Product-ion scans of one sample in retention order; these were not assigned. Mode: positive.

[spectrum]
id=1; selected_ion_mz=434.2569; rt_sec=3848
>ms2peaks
(388.1965 16), (389.1992 100), (419.1287 3)

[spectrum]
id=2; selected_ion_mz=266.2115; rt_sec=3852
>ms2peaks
(120.9517 2), (136.0056 3), (178.2082 2), (179.0480 3), (185.9797 3), (187.9586 4), (187.9753 3), (207.0704 2), (213.9853 2), (225.0719 6)
(238.0496 6), (240.1710 2), (244.0595 35), (245.0579 15), (248.2123 5), (249.2223 2), (250.9684 4), (252.0707 4), (253.0648 100), (257.0815 4)
(259.3092 2), (262.0695 4)

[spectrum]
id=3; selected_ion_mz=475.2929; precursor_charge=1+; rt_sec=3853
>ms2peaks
(175.0022 6), (279.1217 8), (284.9963 5), (297.1334 100), (302.1037 10), (368.0760 17), (383.0649 7), (384.0502 87), (405.0871 18), (409.7453 7)
(413.0775 8), (413.1964 10), (413.2521 8), (431.0849 9), (431.2074 59), (439.8880 5), (441.0706 17), (449.0757 11), (450.0616 14), (458.1346 16)
(459.0773 11), (459.1031 11)

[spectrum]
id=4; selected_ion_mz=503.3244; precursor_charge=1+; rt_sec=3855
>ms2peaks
(202.0496 6), (237.0658 13), (265.0608 16), (395.0661 33), (396.0705 7), (410.1120 5), (411.0601 6), (411.0974 54), (413.0762 4), (431.1024 5)
(432.1055 5), (458.1347 100), (459.0970 8), (459.1192 5), (475.0901 15), (475.1159 10), (476.1224 13), (477.1115 6), (485.0759 38), (485.1225 30)
(486.1054 34), (486.1538 5)

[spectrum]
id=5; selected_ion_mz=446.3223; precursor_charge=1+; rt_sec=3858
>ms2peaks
(182.1346 7), (248.2731 7), (260.9791 9), (281.1015 20), (353.1876 28), (355.2268 18), (365.2689 8), (373.2370 20), (383.1496 28), (383.2438 30)
(383.2788 9), (391.1425 13), (401.1740 39), (401.2342 34), (410.2880 9), (428.0395 22), (428.1113 8), (428.2990 100), (429.0719 23), (429.2666 11)
(430.0898 38), (437.0941 24)

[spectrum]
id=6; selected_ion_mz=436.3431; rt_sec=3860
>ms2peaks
(166.1591 2), (209.1651 27), (210.1490 18), (210.1683 7), (211.1524 6), (226.1916 51), (227.1950 15), (228.1595 4), (309.2537 3), (325.2962 2)
(326.2804 5), (335.2444 5), (336.2284 100), (337.2318 55), (417.3227 35), (418.3261 25)

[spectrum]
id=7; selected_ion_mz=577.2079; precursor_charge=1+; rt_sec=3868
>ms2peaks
(181.9142 9), (189.1563 8), (191.8610 10), (193.0126 9), (233.2821 10), (276.1394 8), (320.1617 8), (360.8917 9), (367.1000 9), (377.1116 14)
(382.2639 8), (389.4355 9), (443.2784 11), (456.7454 9), (468.8189 9), (520.2202 9), (524.5336 8), (532.1512 100), (549.1536 17), (554.9252 10)
(559.0712 23), (559.1340 13)

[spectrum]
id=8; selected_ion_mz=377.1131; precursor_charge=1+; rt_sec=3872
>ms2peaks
(303.0398 3), (321.0507 14), (331.0714 18), (349.0818 100)

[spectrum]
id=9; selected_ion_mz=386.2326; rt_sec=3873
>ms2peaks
(202.0499 3), (324.3265 4), (341.2169 2), (350.0662 10), (357.0872 15), (358.0909 3), (368.0767 100), (368.3157 2), (368.3896 4), (369.0800 6)
(372.0746 2)

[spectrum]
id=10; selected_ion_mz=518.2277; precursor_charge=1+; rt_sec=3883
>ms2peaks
(177.0678 8), (219.0782 4), (233.0939 23), (241.0393 3), (269.0706 4), (311.0816 5), (409.1070 5), (425.1144 4), (439.1161 27), (440.1206 3)
(455.2992 3), (460.0821 13), (461.0848 5), (470.0663 7), (473.0970 16), (473.2196 7), (473.2947 7), (488.0764 100), (489.0804 29), (499.1264 4)
(501.0714 4), (501.1363 5)

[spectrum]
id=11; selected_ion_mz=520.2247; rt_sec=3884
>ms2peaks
(179.0647 11), (233.0940 20), (235.0908 21), (243.0359 8), (271.0680 9), (313.0798 9), (333.0740 6), (409.1074 11), (439.1163 94), (440.1198 15)
(457.2790 7), (461.0855 13), (473.0786 8), (475.2969 8), (489.0805 100), (490.0833 30), (491.0876 16), (492.0933 7), (501.0679 8), (501.1368 15)
(502.1030 15), (503.0866 32)

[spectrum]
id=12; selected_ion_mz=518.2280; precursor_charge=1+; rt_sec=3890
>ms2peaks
(233.0941 8), (333.0738 9), (397.0579 31), (409.1073 18), (426.1206 8), (439.1139 13), (440.0976 7), (440.1206 23), (446.0685 13), (460.0805 13)
(461.0866 11), (471.0739 11), (473.0766 18), (474.0836 6), (488.0765 74), (489.0843 100), (491.0879 53), (500.1593 14), (501.0710 32), (501.1358 40)
(504.0028 8), (504.0948 10)

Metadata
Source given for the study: environmental samples
Instrument: LTQ Orbitrap Velos Pro
Study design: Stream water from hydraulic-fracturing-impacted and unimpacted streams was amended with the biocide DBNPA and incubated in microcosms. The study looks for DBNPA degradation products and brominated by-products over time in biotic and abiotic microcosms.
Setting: East Elk stream
Treatment: DBNPA biocide
Health: hydraulic fracturing unimpacted
Microcosm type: biotic
Time: day 7
Material: stream water
Study: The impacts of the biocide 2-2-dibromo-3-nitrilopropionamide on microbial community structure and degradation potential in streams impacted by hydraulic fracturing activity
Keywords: DBNPA, small molecule, bromine, stream water, fracking, metabolite
Accession: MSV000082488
